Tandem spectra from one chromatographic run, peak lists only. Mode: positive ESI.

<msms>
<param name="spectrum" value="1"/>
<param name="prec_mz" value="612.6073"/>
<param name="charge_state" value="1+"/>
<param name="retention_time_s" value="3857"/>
<MZ>264.2477 264.9086 366.3828 594.6998 357.1049</MZ>
<rel>100 6 6 4 3</rel>
</msms>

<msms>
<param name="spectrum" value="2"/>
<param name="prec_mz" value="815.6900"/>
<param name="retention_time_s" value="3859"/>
<MZ>184.0338 674.7385 797.9615 184.9715 630.6115 185.9877</MZ>
<rel>100 24 17 9 8 4</rel>
</msms>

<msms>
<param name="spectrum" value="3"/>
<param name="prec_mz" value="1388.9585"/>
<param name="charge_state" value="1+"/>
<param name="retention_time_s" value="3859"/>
<MZ>1371.1323 843.8977 1329.3732 1330.3019 1359.3096 1335.5211 1168.9713 1270.9266 1120.8823 547.7129 809.9792 402.3575 638.6179 1207.8739</MZ>
<rel>100 46 39 29 27 23 21 20 20 19 19 18 18 18</rel>
</msms>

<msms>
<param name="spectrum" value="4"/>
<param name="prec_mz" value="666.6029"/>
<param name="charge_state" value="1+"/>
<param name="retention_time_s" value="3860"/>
<MZ>648.7418 631.7032 649.6907 630.7386 367.3830 282.3029 339.3062 300.3189 341.3406 384.4420 365.3372 264.3043 610.5209</MZ>
<rel>100 13 12 8 7 7 5 4 4 3 3 3 2</rel>
</msms>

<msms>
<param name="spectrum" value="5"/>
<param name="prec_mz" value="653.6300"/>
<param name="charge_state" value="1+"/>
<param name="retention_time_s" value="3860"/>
<MZ>635.6061 311.2949 522.5585 109.1011 297.2755 533.7104 521.8995 549.7337 252.2124 532.5194 152.8429 162.0059 144.8285 95.0167</MZ>
<rel>100 85 85 77 68 63 60 59 57 56 56 53 51 48</rel>
</msms>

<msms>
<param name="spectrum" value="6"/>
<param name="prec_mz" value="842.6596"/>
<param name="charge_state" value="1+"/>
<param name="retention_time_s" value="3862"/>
<MZ>184.0148 657.6951 824.9590 184.9485 701.9052 783.8077 784.8009 578.5759</MZ>
<rel>100 73 13 8 3 3 3 2</rel>
</msms>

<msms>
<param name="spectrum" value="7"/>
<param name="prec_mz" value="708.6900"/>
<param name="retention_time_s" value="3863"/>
<MZ>184.0736 607.3920 551.3303 663.4514 185.0781 495.2536 425.3012 316.2899 271.6992 699.8009 124.8359 384.0567 146.9810 613.8262</MZ>
<rel>100 45 36 24 19 8 7 6 6 6 5 5 5 5</rel>
</msms>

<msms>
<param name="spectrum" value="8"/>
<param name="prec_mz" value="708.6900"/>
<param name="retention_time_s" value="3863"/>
<MZ>663.5669 690.7911 691.6941 650.7070 632.6834 689.7238 184.1147 672.7821 673.5939 665.4528 588.7844 649.8436 610.6974 567.8669</MZ>
<rel>100 79 29 28 27 14 9 7 7 6 6 5 5 5</rel>
</msms>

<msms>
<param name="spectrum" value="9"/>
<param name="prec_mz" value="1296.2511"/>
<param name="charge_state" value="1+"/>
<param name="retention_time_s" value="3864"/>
<MZ>1278.1217 1250.9344 1239.0338 1007.7507 1096.2289 731.3976 1197.5699 1012.5532 852.7046 1237.7981 983.1389 1236.9863 1017.7428 1182.2255</MZ>
<rel>100 81 76 75 75 73 65 65 52 52 50 49 48 46</rel>
</msms>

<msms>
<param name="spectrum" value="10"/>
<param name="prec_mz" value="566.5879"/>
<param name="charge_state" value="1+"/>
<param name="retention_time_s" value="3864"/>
<MZ>267.2611 300.3219 548.6452 281.2931 549.5664 295.2823 270.3138 282.2882 310.3270 239.2473 268.1573</MZ>
<rel>100 16 7 4 3 3 3 2 2 2 2</rel>
</msms>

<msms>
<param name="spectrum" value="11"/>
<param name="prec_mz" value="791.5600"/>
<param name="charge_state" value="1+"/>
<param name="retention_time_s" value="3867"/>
<MZ>184.0734 185.0771 186.0777 124.9998 667.6197</MZ>
<rel>100 24 13 3 3</rel>
</msms>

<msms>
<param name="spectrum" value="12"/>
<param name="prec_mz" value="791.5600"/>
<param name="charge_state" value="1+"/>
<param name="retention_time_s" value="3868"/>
<MZ>606.6486 184.0694 605.6364 667.8301 185.0479 773.7278 186.1026</MZ>
<rel>100 13 11 9 4 3 2</rel>
</msms>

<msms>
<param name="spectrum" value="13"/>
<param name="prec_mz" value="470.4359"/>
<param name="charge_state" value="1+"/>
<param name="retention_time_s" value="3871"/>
<MZ>453.3634</MZ>
<rel>100</rel>
</msms>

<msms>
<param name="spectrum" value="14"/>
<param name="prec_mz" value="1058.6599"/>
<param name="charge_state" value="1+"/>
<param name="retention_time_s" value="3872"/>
<MZ>1041.1831 482.2870 751.7004 454.2943 1040.0583 997.1897 325.2030 468.3888 805.7482 723.6450 456.3924 938.8407 999.2446 448.3906</MZ>
<rel>100 83 43 39 39 30 30 29 28 26 25 19 18 18</rel>
</msms>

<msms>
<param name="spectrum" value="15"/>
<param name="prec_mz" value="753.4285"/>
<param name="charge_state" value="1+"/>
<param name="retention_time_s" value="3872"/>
<MZ>379.3978 736.2993 361.3927 340.0108 390.3416 391.3129 697.6434 735.0468 709.6707 710.7186 380.0952 378.3375</MZ>
<rel>100 52 36 20 7 5 5 5 4 4 4 3</rel>
</msms>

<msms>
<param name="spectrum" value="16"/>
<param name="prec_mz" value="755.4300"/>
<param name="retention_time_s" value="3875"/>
<MZ>381.4010 379.4274 737.8877 380.3885 738.6172 392.3690 365.4226 364.2817 390.3064 391.3745 363.3812 393.4413 614.6448 341.9655</MZ>
<rel>100 99 95 74 55 53 39 38 34 27 22 20 20 19</rel>
</msms>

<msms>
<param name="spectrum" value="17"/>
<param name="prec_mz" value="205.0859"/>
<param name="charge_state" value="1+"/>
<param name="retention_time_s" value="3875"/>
<MZ>121.1010</MZ>
<rel>100</rel>
</msms>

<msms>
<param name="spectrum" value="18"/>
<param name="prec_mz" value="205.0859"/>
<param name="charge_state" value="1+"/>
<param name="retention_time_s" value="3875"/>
<MZ>149.0614 187.1585 145.0141 149.9535 202.2222 201.1188 162.1104 159.0947</MZ>
<rel>100 78 43 17 13 11 10 3</rel>
</msms>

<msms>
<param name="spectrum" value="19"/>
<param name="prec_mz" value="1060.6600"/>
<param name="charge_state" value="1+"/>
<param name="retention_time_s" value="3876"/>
<MZ>1043.3311 1042.6237 1000.8945 1025.0255 446.2167 919.9597 1026.1866 458.3326 482.3510 472.3353 456.2719 955.2549 1003.1835 483.2601</MZ>
<rel>100 88 64 62 59 55 49 44 43 41 36 35 34 33</rel>
</msms>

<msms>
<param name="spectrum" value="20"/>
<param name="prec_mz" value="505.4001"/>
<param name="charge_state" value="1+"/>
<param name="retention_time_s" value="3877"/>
<MZ>487.5199 447.4004 417.2813 459.6569 283.0708 449.5497 488.4820 193.1356 407.4611 445.4394 237.2208 281.1239 405.3094 379.2432</MZ>
<rel>100 9 9 7 7 7 7 6 5 5 5 5 5 4</rel>
</msms>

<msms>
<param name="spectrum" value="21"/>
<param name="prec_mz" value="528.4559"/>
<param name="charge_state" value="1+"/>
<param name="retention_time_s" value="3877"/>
<MZ>528.4567 436.3943 437.4020 206.1540 262.1589 386.3417</MZ>
<rel>100 41 11 2 2 1</rel>
</msms>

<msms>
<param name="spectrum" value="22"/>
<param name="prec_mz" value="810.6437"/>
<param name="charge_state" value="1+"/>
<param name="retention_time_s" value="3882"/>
<MZ>184.0734 146.9818 627.5303 421.3677 605.5498 419.3521 751.5165 207.9981 365.3052 264.2688 393.3366 95.0857 390.2773 292.3000</MZ>
<rel>100 59 43 27 24 14 13 11 9 7 5 5 5 4</rel>
</msms>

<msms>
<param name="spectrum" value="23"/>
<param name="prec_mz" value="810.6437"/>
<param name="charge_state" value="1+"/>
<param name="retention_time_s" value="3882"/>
<MZ>751.6464 390.2979 392.3181 792.7559 446.4012 627.6219 421.4060 418.3326 419.4146 630.7672 472.4253 184.0222 752.3727 750.7742</MZ>
<rel>100 46 24 19 18 16 14 11 9 6 5 4 4 3</rel>
</msms>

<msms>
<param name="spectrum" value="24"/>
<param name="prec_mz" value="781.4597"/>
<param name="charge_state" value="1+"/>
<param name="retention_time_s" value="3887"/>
<MZ>737.6373 738.6765 391.3138 390.2688 722.5869 721.5553 763.7058 392.3054 656.7100 640.7292 683.7391 762.7030 414.3126 597.6452</MZ>
<rel>100 87 72 65 65 48 41 27 14 13 11 9 8 7</rel>
</msms>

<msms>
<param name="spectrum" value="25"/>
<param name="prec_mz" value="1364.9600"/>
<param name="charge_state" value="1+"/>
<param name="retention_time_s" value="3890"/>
<MZ>1346.5107 762.7939 1277.4664 1347.4922 1304.4017 1327.2578 1203.2753 1355.4264 975.0566 1269.3989 652.4443 1076.2885 776.5443 780.4746</MZ>
<rel>100 69 37 32 32 31 28 27 24 24 21 21 21 21</rel>
</msms>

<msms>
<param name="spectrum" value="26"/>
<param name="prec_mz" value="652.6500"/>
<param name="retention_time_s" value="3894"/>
<MZ>634.6411 652.6541 285.2988 284.2952 267.2876 266.2846 633.6353 311.2942 616.6339 297.2789 286.2997 301.2931 95.0858 268.2875</MZ>
<rel>100 71 22 14 12 9 9 8 7 7 6 4 4 4</rel>
</msms>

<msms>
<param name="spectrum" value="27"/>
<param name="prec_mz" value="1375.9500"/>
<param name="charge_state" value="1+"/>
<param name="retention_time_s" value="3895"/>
<MZ>1173.0548 1358.5444 1357.7494 1320.0947 1256.4307 658.5776 1316.4047 746.7012 1274.4849 1172.2910 896.0231 1298.1931 875.7717 651.5660</MZ>
<rel>100 100 87 64 58 55 51 51 50 46 43 40 40 40</rel>
</msms>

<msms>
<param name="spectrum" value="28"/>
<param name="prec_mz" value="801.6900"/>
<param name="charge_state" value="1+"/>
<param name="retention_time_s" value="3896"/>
<MZ>184.0185 660.7335 783.7876 185.0254</MZ>
<rel>100 28 25 6</rel>
</msms>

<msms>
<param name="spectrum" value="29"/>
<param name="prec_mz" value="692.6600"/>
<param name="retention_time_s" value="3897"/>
<MZ>184.0733 674.6436 341.3043 391.3212 657.5889 206.8104 382.3926 330.2802 656.6417 289.7139 658.7150 514.3902 507.5074 194.2111</MZ>
<rel>100 51 14 9 6 5 5 5 5 5 4 4 4 4</rel>
</msms>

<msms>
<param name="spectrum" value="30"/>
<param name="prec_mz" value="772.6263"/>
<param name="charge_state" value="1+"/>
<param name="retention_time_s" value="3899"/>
<MZ>631.6526 184.0156 392.2860 364.2625 378.2578 754.7539 381.3635 409.4166 395.3846 406.2986 390.3199 434.3229 754.0889 641.8253</MZ>
<rel>100 48 31 23 20 19 10 9 6 5 5 4 3 3</rel>
</msms>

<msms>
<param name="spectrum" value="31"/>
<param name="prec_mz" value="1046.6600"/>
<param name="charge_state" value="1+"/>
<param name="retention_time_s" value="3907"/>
<MZ>873.6714 795.5096 665.4591 561.4803 457.3562 429.3333 483.4199 325.2259 717.5453 1029.1548 353.3051 587.5355 1028.0544 406.2371</MZ>
<rel>100 58 43 42 40 33 32 26 24 21 19 17 15 14</rel>
</msms>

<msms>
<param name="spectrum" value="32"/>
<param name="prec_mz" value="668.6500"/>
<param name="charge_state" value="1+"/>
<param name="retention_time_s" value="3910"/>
<MZ>650.6454 300.2902 282.2796 264.2690 318.3007 632.6343 368.3893 265.2528 252.2686 95.0857 668.6579 109.1013 97.1014</MZ>
<rel>100 61 57 36 26 20 16 13 4 4 3 3 3</rel>
</msms>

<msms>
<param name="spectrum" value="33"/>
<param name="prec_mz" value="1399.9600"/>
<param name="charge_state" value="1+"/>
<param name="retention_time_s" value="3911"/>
<MZ>852.7660 851.7212 823.6116 850.6689 825.7136 824.7030 853.8138 576.7386 1381.6257 822.6198 849.6725 578.6398 547.6508 548.6141</MZ>
<rel>100 76 61 41 40 34 24 22 21 20 16 16 13 13</rel>
</msms>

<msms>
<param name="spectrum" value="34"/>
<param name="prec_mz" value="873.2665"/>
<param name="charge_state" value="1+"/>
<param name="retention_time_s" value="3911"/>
<MZ>855.0641 688.8247 687.7375 813.8582 184.0266 856.0487 814.8708 599.7146 507.2803 843.3284 856.9496 827.1176 797.0602 712.1129</MZ>
<rel>100 70 65 32 30 30 14 7 7 7 7 7 6 6</rel>
</msms>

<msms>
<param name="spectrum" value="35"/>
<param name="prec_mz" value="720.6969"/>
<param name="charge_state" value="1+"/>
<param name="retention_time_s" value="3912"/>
<MZ>702.7985 184.0324 579.7227 605.6735 662.6910 703.7123 644.8461 685.8059 578.7678 423.4628 185.0482 580.4714 593.5711 701.9049</MZ>
<rel>100 60 36 26 22 22 19 7 7 5 4 4 4 4</rel>
</msms>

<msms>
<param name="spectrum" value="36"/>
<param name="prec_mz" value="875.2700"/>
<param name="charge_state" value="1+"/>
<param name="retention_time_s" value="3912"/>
<MZ>601.5946 857.7817 815.3799 816.4705 856.8658 690.7362 831.7332 184.0316 832.6912 536.7776 689.7549 788.6870 828.9235 733.9376</MZ>
<rel>100 71 64 60 42 29 27 26 17 14 11 11 11 10</rel>
</msms>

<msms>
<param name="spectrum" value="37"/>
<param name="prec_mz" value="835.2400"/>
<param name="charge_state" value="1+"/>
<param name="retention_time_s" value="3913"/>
<MZ>184.0735 356.0706 357.0677 355.0703 149.0451 652.6008 299.0620 221.0845 358.0676 300.0630 239.0952 301.0593 281.0517 225.0430</MZ>
<rel>100 87 82 74 65 61 61 52 46 41 39 34 28 28</rel>
</msms>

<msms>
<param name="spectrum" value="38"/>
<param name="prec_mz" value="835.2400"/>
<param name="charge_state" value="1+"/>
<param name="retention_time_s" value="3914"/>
<MZ>776.7590 356.1323 357.1399 355.1398 358.1444 281.0959 506.2115 504.1996 505.1975 818.2029 283.0995 282.0656 432.1326 431.1846</MZ>
<rel>100 73 73 63 43 21 18 13 13 12 12 12 11 11</rel>
</msms>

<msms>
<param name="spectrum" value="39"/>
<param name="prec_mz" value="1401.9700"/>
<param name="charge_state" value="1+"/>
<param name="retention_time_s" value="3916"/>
<MZ>1384.3367 852.7480 796.5873 1393.8473 1145.1191 1341.7195 1324.0497 827.8070 756.4639 808.4209 1052.2070 855.7778 1039.7904 825.4679</MZ>
<rel>100 78 75 67 64 64 63 60 58 57 56 53 53 52</rel>
</msms>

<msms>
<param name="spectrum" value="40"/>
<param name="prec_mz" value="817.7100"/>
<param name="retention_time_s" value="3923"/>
<MZ>184.0722 632.7096 799.8340 185.0402 186.0829 676.9075 631.7009 800.7400</MZ>
<rel>100 40 23 17 4 3 3 3</rel>
</msms>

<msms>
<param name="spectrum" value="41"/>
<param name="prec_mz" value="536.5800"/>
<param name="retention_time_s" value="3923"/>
<MZ>519.2038 503.2078 281.0781 520.3594 284.3164</MZ>
<rel>100 30 18 7 4</rel>
</msms>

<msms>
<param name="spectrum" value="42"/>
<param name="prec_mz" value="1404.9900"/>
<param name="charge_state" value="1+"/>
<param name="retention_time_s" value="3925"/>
<MZ>1386.9703 1387.6453 844.6394 1344.2910 1026.8937 843.6178 803.6425 858.7318 792.5503 1133.1434 1039.0787 1317.7031 1275.7025 833.0372</MZ>
<rel>100 96 61 60 56 54 50 49 41 37 35 35 35 34</rel>
</msms>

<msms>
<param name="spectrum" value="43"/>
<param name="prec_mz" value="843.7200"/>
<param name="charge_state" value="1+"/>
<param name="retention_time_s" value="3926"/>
<MZ>184.0839 658.7390 825.8175 185.0154 702.8040 186.0320 657.8038 783.8933</MZ>
<rel>100 42 30 16 15 4 2 2</rel>
</msms>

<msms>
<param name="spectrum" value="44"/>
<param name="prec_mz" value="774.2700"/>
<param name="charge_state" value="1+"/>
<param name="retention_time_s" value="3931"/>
<MZ>221.0843 225.0430 239.0949 149.0449 184.0734 299.0618 222.0846 223.0809 167.0555 226.0426 295.1028 240.0954 301.0596 227.0388</MZ>
<rel>100 97 81 71 69 50 33 28 26 25 24 23 23 23</rel>
</msms>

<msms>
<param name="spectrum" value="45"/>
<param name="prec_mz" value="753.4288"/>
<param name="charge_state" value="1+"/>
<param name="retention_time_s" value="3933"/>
<MZ>379.4233 361.4286 736.6428 735.9672 390.3555 709.7432 340.1238 391.3570 734.9083 710.7758 697.7634 363.4074 393.4360 694.7922</MZ>
<rel>100 35 32 29 20 15 15 13 8 8 6 4 3 3</rel>
</msms>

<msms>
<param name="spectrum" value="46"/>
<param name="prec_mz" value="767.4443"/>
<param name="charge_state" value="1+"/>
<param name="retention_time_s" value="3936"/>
<MZ>393.3683 750.5400 749.8479 723.5916 724.6227 707.7086 339.9576 748.9924 626.7000 708.6195 625.6333 711.7242 642.6844 669.6573</MZ>
<rel>100 32 27 27 19 18 18 13 12 10 9 7 6 5</rel>
</msms>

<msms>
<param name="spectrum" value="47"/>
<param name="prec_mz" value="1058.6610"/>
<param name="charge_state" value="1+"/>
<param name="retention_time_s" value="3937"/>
<MZ>448.2934 1040.9886 350.2013 1040.1388 339.2567 561.4125 429.2979 468.4239 325.1798 885.7329 469.3322 807.6853 999.0013 998.0260</MZ>
<rel>100 11 9 8 6 6 6 5 5 5 5 4 4 4</rel>
</msms>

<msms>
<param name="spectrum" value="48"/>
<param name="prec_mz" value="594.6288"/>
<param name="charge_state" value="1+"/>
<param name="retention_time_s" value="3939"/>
<MZ>576.7625 310.3721 536.7203 577.6643 267.3291 295.3567 327.3932 239.2826 559.8018 311.3410 578.2773 566.7049 558.5707 534.5927</MZ>
<rel>100 37 28 26 15 14 7 6 5 5 3 3 3 2</rel>
</msms>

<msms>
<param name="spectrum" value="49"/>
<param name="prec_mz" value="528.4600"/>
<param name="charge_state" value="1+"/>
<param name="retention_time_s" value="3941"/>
<MZ>528.5729 527.6298</MZ>
<rel>100 61</rel>
</msms>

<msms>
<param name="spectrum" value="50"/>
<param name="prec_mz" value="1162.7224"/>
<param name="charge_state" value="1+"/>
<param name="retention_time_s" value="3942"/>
<MZ>1146.1320 249.1754 1104.2668 1144.9305 659.7972 1146.9370 535.4144 510.5001 626.7755 561.3936 603.5377 1001.8677 577.5298 553.4434</MZ>
<rel>100 27 26 24 23 23 22 22 22 22 21 21 20 17</rel>
</msms>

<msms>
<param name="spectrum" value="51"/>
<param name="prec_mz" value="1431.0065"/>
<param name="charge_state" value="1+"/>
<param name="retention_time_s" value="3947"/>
<MZ>1413.3632 856.6294 839.6406 1301.3240 1092.9048 1412.4124 1025.0878 1372.5112 1069.9082 724.5472 1176.9062 349.2805 1319.6299 1074.1611</MZ>
<rel>100 76 76 66 63 55 50 50 47 47 44 44 43 42</rel>
</msms>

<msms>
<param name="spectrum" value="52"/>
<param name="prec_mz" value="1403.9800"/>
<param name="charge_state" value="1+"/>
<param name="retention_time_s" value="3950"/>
<MZ>931.7761 1144.3165 827.8599 955.8734 1033.2968 1148.1688 1386.5145 883.2792 514.5283 995.7893 1152.2299 1123.0386 645.6342 1292.1721</MZ>
<rel>100 83 81 79 69 68 66 66 57 57 55 46 45 20</rel>
</msms>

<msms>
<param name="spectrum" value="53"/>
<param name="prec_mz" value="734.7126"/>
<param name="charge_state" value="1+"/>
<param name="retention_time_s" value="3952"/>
<MZ>184.0891 716.8608 676.7067 658.8492 717.8175 593.8239 549.6139 716.0352 463.5295 478.4417 547.6099 496.5035 674.6442 642.5587</MZ>
<rel>100 33 32 22 16 9 7 6 3 3 3 3 3 3</rel>
</msms>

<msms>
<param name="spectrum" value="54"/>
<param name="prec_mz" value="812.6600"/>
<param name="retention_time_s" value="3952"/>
<MZ>184.0734 423.3837 207.9982 390.2765 339.2896 605.5502 292.3004</MZ>
<rel>100 45 10 7 4 3 2</rel>
</msms>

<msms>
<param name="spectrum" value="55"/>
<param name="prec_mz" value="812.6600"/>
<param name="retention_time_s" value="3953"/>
<MZ>390.3611 423.4261 794.8668 474.5121 184.0665 418.4415 392.3142 753.6888 292.3166 627.6549 446.4964</MZ>
<rel>100 35 23 11 11 5 5 4 3 2 2</rel>
</msms>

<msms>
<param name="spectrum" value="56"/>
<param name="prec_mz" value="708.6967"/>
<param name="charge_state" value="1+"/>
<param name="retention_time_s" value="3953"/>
<MZ>690.6751 184.0733 310.3107 328.3210 292.3004 551.3314 185.0773 607.3913 264.2690 300.2909 346.3311 672.6653 282.2791 495.2616</MZ>
<rel>100 60 35 34 29 21 19 18 17 15 15 15 15 9</rel>
</msms>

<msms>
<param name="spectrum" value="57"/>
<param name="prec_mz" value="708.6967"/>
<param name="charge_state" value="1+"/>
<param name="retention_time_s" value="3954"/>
<MZ>690.7935 663.6620 650.8744 672.8259 691.7371 632.7527 439.4717 690.0262 465.5094 652.7079</MZ>
<rel>100 14 11 8 7 5 3 3 2 2</rel>
</msms>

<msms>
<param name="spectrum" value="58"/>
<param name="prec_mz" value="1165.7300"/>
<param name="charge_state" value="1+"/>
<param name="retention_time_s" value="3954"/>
<MZ>1148.0015 1106.2449 562.4158 579.3098 765.9385 604.7713 1148.6161 462.3138 452.2550 437.4803 1008.0942 561.4916 587.7122 536.4319</MZ>
<rel>100 48 37 27 26 25 22 17 16 16 16 15 15 15</rel>
</msms>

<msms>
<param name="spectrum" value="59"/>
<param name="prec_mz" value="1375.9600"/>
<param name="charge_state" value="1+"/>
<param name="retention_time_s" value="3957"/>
<MZ>630.8078 1358.1553 704.4633 853.5238 1093.3170 1009.3033 1180.2826 1263.4233 771.8203 1053.9489 550.7007 494.5500 765.6631 1357.4850</MZ>
<rel>100 81 48 45 44 38 35 33 33 32 29 26 26 26</rel>
</msms>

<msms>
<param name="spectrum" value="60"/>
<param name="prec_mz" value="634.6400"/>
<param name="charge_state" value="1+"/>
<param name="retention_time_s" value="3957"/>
<MZ>265.2722 264.2689 266.2754 283.2827 282.2795 268.3001 253.2722 616.6352 634.6314 252.2685 284.2858 95.0857 109.1013 369.3921</MZ>
<rel>100 69 32 22 16 13 12 11 9 9 8 5 3 3</rel>
</msms>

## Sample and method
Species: Homo sapiens
MS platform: LTQ Orbitrap Velos
Extract: MPLEx chloroform/methanol, lipid phase
Method: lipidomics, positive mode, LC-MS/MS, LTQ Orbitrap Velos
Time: 12 h
Material: primary human airway epithelial cells
Treatment: icMERS-CoV infection
Data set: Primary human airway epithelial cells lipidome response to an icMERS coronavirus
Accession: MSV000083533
